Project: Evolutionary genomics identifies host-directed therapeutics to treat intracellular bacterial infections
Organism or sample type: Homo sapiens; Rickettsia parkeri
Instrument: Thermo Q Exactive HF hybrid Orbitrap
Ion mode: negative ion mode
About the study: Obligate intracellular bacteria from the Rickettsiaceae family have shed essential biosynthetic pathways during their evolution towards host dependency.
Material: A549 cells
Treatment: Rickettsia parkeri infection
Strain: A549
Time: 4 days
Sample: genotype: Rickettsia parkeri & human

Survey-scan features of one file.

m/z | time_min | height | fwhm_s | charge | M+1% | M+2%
71.2379 | 8.64 | 1.2e5 | 2 | - | - | -
89.0244 | 8.65 | 1.2e6 | 24 | - | - | -
418.0394 | 8.65 | 1.1e6 | 3 | 1 | 12 | -
80.0160 | 8.65 | 1.0e6 | 4 | - | - | -
80.0175 | 8.65 | 8.2e5 | 4 | - | - | -
419.9869 | 8.65 | 4.9e5 | 4 | 1 | 16 | 17
284.0411 | 8.65 | 2.9e5 | 3 | - | - | -
172.0225 | 8.65 | 2.1e5 | 3 | - | - | -
203.9600 | 8.65 | 2.0e5 | 5 | - | - | -
482.0431 | 8.65 | 1.6e5 | 3 | - | - | -
75.5134 | 8.65 | 1.5e5 | 4 | - | - | -
75.5147 | 8.65 | 1.3e5 | 4 | - | - | -
409.9581 | 8.65 | 1.2e5 | 7 | - | - | -
419.9586 | 8.65 | 1.2e5 | 4 | - | - | -
80.2683 | 8.65 | 1.1e5 | 3 | - | - | -
173.0089 | 8.65 | 1.1e5 | 6 | - | - | -
74.0247 | 8.65 | 1.0e5 | 3 | - | - | -
231.8672 | 8.65 | 9.9e4 | 10 | - | - | -
123.9019 | 8.65 | 9.6e4 | 7 | - | - | -
192.9543 | 8.65 | 9.5e4 | 2 | - | - | -
122.0246 | 8.65 | 9.3e4 | 71 | - | - | -
232.9312 | 8.66 | 8.1e5 | 15 | - | - | -
243.0984 | 8.66 | 4.4e5 | 7 | - | - | -
414.9848 | 8.66 | 4.3e5 | 4 | 1 | 27 | -
216.0510 | 8.66 | 3.8e5 | 4 | - | - | -
233.1546 | 8.66 | 2.6e5 | 76 | - | - | -
479.0238 | 8.66 | 2.4e5 | 3 | - | - | -
111.0086 | 8.66 | 2.4e5 | 4 | - | - | -
106.0478 | 8.66 | 1.8e5 | 3 | - | - | -
298.8070 | 8.66 | 1.8e5 | 23 | - | - | -
368.9793 | 8.66 | 1.7e5 | 4 | - | - | -
417.9607 | 8.66 | 1.7e5 | 2 | - | - | -
170.9909 | 8.66 | 1.5e5 | 13 | - | - | -
228.0989 | 8.66 | 1.4e5 | 5 | - | - | -
242.1146 | 8.66 | 1.2e5 | 4 | - | - | -
318.4541 | 8.66 | 9.8e4 | 3 | - | - | -
321.6828 | 8.66 | 9.7e4 | 3 | - | - | -
217.0829 | 8.66 | 3.8e5 | 3 | 1 | 10 | -
286.1882 | 8.66 | 1.8e5 | 3 | - | - | -
175.0414 | 8.66 | 1.4e5 | 4 | - | - | -
206.9787 | 8.66 | 1.2e5 | 5 | - | - | -
440.0209 | 8.68 | 1.6e5 | 6 | - | - | -
512.0424 | 8.68 | 1.5e5 | 5 | - | - | -
410.0318 | 8.68 | 1.1e5 | 5 | - | - | -
455.0974 | 8.68 | 9.8e4 | 4 | - | - | -
189.0880 | 8.69 | 5.7e5 | 3 | 1 | 10 | -
543.9800 | 8.69 | 9.3e4 | 4 | - | - | -
267.1462 | 8.69 | 1.3e5 | 3 | - | - | -
116.0352 | 8.70 | 1.3e5 | 66 | - | - | -
336.8589 | 8.70 | 1.1e5 | 5 | - | - | -
162.8390 | 8.71 | 3.2e5 | 3 | - | - | -
268.9156 | 8.71 | 2.5e5 | 4 | - | - | -
236.9780 | 8.71 | 2.0e5 | 3 | - | - | -
230.9708 | 8.71 | 1.4e5 | 3 | - | - | -
164.9569 | 8.71 | 1.2e5 | 4 | - | - | -
91.0070 | 8.71 | 1.0e5 | 8 | - | - | -
160.8419 | 8.71 | 3.2e5 | 3 | - | - | -
196.9760 | 8.71 | 2.6e5 | 3 | - | - | -
113.0356 | 8.71 | 2.4e5 | 3 | - | - | -
114.0195 | 8.71 | 1.7e5 | 3 | - | - | -
258.9158 | 8.71 | 1.6e5 | 3 | - | - | -
199.0336 | 8.71 | 1.5e5 | 3 | - | - | -
221.9026 | 8.71 | 1.5e5 | 5 | - | - | -
196.8943 | 8.71 | 1.5e5 | 4 | - | - | -
164.8360 | 8.71 | 1.1e5 | 2 | - | - | -
288.9496 | 8.71 | 1.1e5 | 4 | - | - | -
360.9707 | 8.71 | 9.7e4 | 7 | - | - | -
263.9131 | 8.72 | 1.1e5 | 5 | - | - | -
94.9950 | 8.73 | 5.7e5 | 2 | - | - | -
266.9675 | 8.73 | 2.1e5 | 10 | - | - | -
258.1821 | 8.73 | 1.0e5 | 3 | - | - | -
338.9887 | 8.74 | 1.1e6 | 6 | 1 | 8 | -
303.0122 | 8.74 | 2.0e5 | 8 | - | - | -
233.9356 | 8.74 | 1.8e5 | 15 | - | - | -
93.0079 | 8.74 | 1.7e5 | 73 | - | - | -
341.0445 | 8.74 | 1.4e5 | 4 | - | - | -
192.0230 | 8.75 | 2.5e5 | 5 | - | - | -
359.1573 | 8.75 | 1.0e5 | 3 | - | - | -
521.0348 | 8.75 | 1.0e5 | 4 | - | - | -
372.0192 | 8.75 | 9.9e4 | 5 | - | - | -
383.1143 | 8.75 | 4.4e5 | 4 | 1 | 17 | -
338.0259 | 8.75 | 3.3e5 | 5 | - | - | -
289.9928 | 8.75 | 2.2e5 | 5 | - | - | -
186.9337 | 8.75 | 1.4e5 | 8 | - | - | -
353.0559 | 8.75 | 1.4e5 | 3 | - | - | -
129.0556 | 8.75 | 1.2e5 | 56 | - | - | -
115.0400 | 8.75 | 9.2e4 | 67 | - | - | -
131.0540 | 8.76 | 1.0e6 | 3 | - | - | -
78.9590 | 8.76 | 8.7e5 | 6 | - | - | -
244.0226 | 8.76 | 8.0e5 | 4 | - | - | -
130.0478 | 8.76 | 5.5e5 | 3 | - | - | -
296.1178 | 8.76 | 5.0e5 | 3 | 1 | 16 | -
247.0414 | 8.76 | 3.1e5 | 4 | - | - | -
248.9894 | 8.76 | 2.7e5 | 5 | - | - | -
184.9856 | 8.76 | 2.7e5 | 4 | - | - | -
233.9299 | 8.76 | 2.5e5 | 16 | - | - | -
168.0277 | 8.76 | 2.0e5 | 4 | - | - | -
111.0086 | 8.76 | 1.6e5 | 5 | - | - | -
321.1183 | 8.76 | 1.6e5 | 3 | - | - | -
146.5443 | 8.76 | 1.4e5 | 3 | - | - | -
